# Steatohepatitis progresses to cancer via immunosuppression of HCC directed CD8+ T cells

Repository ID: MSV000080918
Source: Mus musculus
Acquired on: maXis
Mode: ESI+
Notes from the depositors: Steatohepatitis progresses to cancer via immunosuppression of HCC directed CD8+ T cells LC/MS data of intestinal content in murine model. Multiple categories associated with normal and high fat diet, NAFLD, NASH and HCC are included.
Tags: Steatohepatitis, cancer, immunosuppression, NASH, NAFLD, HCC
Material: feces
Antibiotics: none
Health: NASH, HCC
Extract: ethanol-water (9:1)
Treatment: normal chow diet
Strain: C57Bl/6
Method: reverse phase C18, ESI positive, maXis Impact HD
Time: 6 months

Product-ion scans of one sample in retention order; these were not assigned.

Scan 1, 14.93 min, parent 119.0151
76.0002;34%,
85.0096;85%,
86.9399;37%,
94.9441;32%,
97.0119;45%,
106.0236;46%,
113.0812;63%,
114.9791;33%,
116.9733;53%,
119.0130;100%

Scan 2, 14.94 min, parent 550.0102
115.9613;17%,
117.9617;15%,
133.9724;40%,
151.9771;19%,
347.8250;16%,
526.9935;100%,
527.4894;25%,
528.9857;15%,
536.9998;17%,
538.5035;30%

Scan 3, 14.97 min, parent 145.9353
84.9592;47%,
103.9489;15%,
116.9793;13%,
119.9779;18%,
121.9668;100%,
122.0202;20%,
123.9634;12%,
124.9746;11%,
128.9523;39%,
131.9587;11%

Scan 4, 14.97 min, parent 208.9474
84.9601;100%,
88.9538;10%,
125.9857;33%,
143.9979;37%,
150.0694;18%,
159.9892;11%,
162.0064;15%,
167.0130;19%,
167.9212;14%,
168.9250;15%

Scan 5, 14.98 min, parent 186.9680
97.9694;32%,
105.9356;32%,
114.9725;37%,
117.9806;84%,
118.9437;65%,
128.9525;32%,
136.9548;34%,
159.9693;34%,
163.9409;100%,
181.9520;64%

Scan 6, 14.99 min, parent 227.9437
97.9645;19%,
116.9732;24%,
136.9515;45%,
144.9422;17%,
159.9695;25%,
163.9399;100%,
168.9278;18%,
181.9521;84%,
186.9555;57%,
204.9681;59%
